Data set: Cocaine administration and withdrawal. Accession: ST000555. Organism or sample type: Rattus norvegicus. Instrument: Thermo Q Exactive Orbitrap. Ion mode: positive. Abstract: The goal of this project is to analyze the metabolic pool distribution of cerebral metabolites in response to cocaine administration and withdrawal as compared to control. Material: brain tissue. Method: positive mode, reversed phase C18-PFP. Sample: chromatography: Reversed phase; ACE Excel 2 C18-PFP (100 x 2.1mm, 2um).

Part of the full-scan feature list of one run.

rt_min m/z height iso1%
6.01 790.7 4.4e4 -
6.01 738.7 4.0e4 -
6.01 962.0 3.9e4 -
6.01 657.5 3.8e4 -
6.01 696.4 3.8e4 -
6.01 996.7 3.7e4 64
6.01 719.8 3.5e4 -
6.01 766.5 3.3e4 -
6.01 712.3 3.2e4 -
6.01 709.5 3.1e4 -
6.01 876.2 3.1e4 -
6.01 710.2 2.8e4 -
6.01 755.2 2.8e4 -
6.01 678.3 2.8e4 -
6.02 508.1 7.6e4 42
6.02 495.1 5.9e4 -
6.02 694.3 5.4e4 53
6.02 529.6 4.2e4 -
6.02 636.1 3.5e4 -
6.02 723.8 3.3e4 -
6.02 521.5 3.2e4 -
6.02 328.1 1.0e5 -
6.02 662.3 5.3e4 -
6.02 316.7 4.7e4 -
6.02 526.4 4.1e4 -
6.02 324.9 3.5e4 -
6.03 200.1 5.8e4 -
6.03 424.4 5.4e4 -
6.03 633.3 4.9e4 -
6.03 538.3 3.9e4 43
6.03 450.4 3.6e4 -
6.03 703.0 3.5e4 -
6.03 582.4 3.4e4 -
6.03 240.9 3.3e4 -
6.03 295.1 2.9e4 -
6.03 519.3 2.9e4 -
6.03 880.2 2.8e4 -
6.04 282.0 9.7e4 -
6.04 334.8 8.9e4 36
6.04 203.1 7.6e4 -
6.04 300.1 7.0e4 -
6.04 302.7 3.9e4 -
6.04 392.9 3.7e4 -
6.04 391.0 3.5e4 -
6.04 753.1 3.2e4 64
6.04 548.3 2.9e4 -
6.04 281.0 2.9e4 -
6.04 276.0 2.9e4 -
6.04 320.9 2.8e4 -
6.04 274.7 1.3e5 -
6.04 288.2 1.2e5 -
6.04 254.8 1.0e5 -
6.04 262.8 9.6e4 -
6.04 242.9 7.4e4 -
6.04 248.9 5.8e4 -
6.04 270.9 5.3e4 -
6.04 286.2 5.1e4 -
6.04 313.2 4.9e4 -
6.04 868.5 4.9e4 -
6.04 273.1 4.7e4 -
6.04 160.4 4.7e4 -
6.04 552.3 4.3e4 51
6.04 536.1 4.2e4 -
6.04 192.2 4.2e4 -
6.04 129.2 4.2e4 -
6.04 260.1 4.2e4 -
6.04 260.9 4.1e4 -
6.04 229.0 4.0e4 -
6.04 227.1 4.0e4 -
6.04 299.1 3.7e4 -
6.04 296.2 3.4e4 -
6.04 298.2 3.3e4 -
6.04 245.0 3.1e4 -
6.04 312.0 3.0e4 -
6.04 303.9 3.0e4 -
6.05 314.3 8.2e4 -
6.05 606.4 4.9e4 -
6.05 262.1 4.2e4 -
6.05 687.4 3.7e4 -
6.05 714.5 3.2e4 73
6.05 952.5 3.1e4 -
6.05 356.6 3.0e4 -
6.05 534.5 3.0e4 -
6.05 384.1 2.9e4 -
6.05 378.2 2.8e4 -
6.06 174.3 1.3e5 -
6.06 274.1 5.3e4 -
6.06 256.2 5.0e4 -
6.06 306.4 3.5e4 -
6.06 322.8 3.5e4 -
6.06 700.0 3.2e4 -
6.06 683.3 3.2e4 -
6.06 190.3 3.2e4 -
6.06 382.4 3.1e4 -
6.06 422.2 3.0e4 -
6.06 458.1 3.0e4 -
6.06 738.2 2.9e4 -
6.06 540.2 2.9e4 -
6.07 641.2 3.3e4 -
6.07 376.1 3.1e4 -
6.07 590.6 3.1e4 -
6.08 643.0 3.4e4 -
6.08 314.9 4.7e4 -
6.08 486.1 3.0e4 45
6.09 607.6 7.6e4 -
6.09 409.0 7.3e4 -
6.09 643.9 3.3e4 -
6.10 300.7 6.3e4 -
6.10 869.5 3.3e4 -
6.11 632.2 9.3e4 -
6.11 728.3 7.6e4 -
6.11 708.3 3.9e4 -
6.12 613.3 3.6e4 -
6.12 709.4 3.5e4 -
6.12 593.7 3.3e4 -
6.12 394.4 3.1e4 -
6.13 894.5 6.3e4 -
6.13 729.2 3.8e4 -
6.13 370.4 3.4e4 -
6.14 640.2 5.6e4 -
6.14 643.4 5.2e4 -
6.14 591.3 4.6e4 -
6.14 592.3 3.6e4 -
6.14 404.2 3.2e4 -
6.14 402.1 3.1e4 -
6.14 568.4 3.0e4 -
6.14 410.9 9.2e4 -
6.14 666.3 9.0e4 -
6.14 410.4 5.5e4 -
6.14 412.9 5.3e4 -
6.14 663.2 5.1e4 -
6.14 657.5 4.9e4 -
6.14 393.2 4.6e4 -
6.14 484.0 3.6e4 -
6.14 436.4 3.4e4 -
6.14 903.9 3.3e4 -
6.14 574.2 3.3e4 -
6.14 654.3 3.2e4 -
6.14 413.8 3.1e4 -
6.14 405.2 2.8e4 -
6.15 415.0 3.8e4 -
6.15 404.8 3.6e4 -
6.15 569.6 2.8e4 -
6.16 282.1 6.2e4 -
6.16 515.2 4.8e4 51
6.16 414.2 3.6e4 -
6.16 535.5 3.3e4 -
6.16 576.4 2.9e4 -
6.17 686.2 8.7e4 57
6.17 274.9 4.5e4 -
6.17 714.2 5.2e4 64
6.17 639.2 3.4e4 -
6.17 668.2 3.4e4 -
6.17 665.4 3.1e4 -
6.18 338.4 8.9e4 35
6.18 531.5 7.6e4 -
6.18 224.0 7.6e4 -
6.18 96.0 7.3e4 -
6.18 104.3 6.8e4 -
6.18 635.6 6.3e4 -
6.18 844.5 4.4e4 60
6.18 302.0 3.2e4 -
6.18 355.1 3.1e4 -
6.18 620.3 2.9e4 -
6.19 605.4 3.3e4 -
6.19 164.2 3.3e4 -
6.19 593.3 3.1e4 -
6.19 925.3 2.9e4 -
6.19 552.1 2.8e4 -
6.20 779.8 4.8e4 -
6.20 601.5 3.0e4 -
6.21 369.4 7.5e4 -
6.22 642.0 7.7e4 -
6.22 423.1 7.3e4 36
6.22 234.0 5.2e4 -
6.22 604.3 5.2e4 -
6.22 254.2 4.3e4 -
6.22 283.8 4.1e4 -
6.22 602.4 3.9e4 -
6.22 388.1 3.5e4 -
6.22 596.4 3.3e4 -
6.22 271.9 2.9e4 -
6.22 766.2 2.8e4 -
6.22 328.1 2.8e4 -
6.23 880.4 3.8e4 82
6.23 315.0 3.7e4 -
6.23 237.1 3.4e4 -
6.23 218.1 3.2e4 -
6.23 684.2 3.1e4 -
6.23 756.3 3.0e4 -
6.23 251.1 8.4e4 -
6.23 141.2 8.1e4 -
6.23 598.3 4.1e4 -
6.23 698.1 3.2e4 -
6.23 318.0 3.1e4 -
6.24 155.1 1.1e5 -
6.24 700.2 7.5e4 52
6.24 285.0 3.3e4 -
6.24 290.0 3.0e4 -
6.24 316.0 2.9e4 -
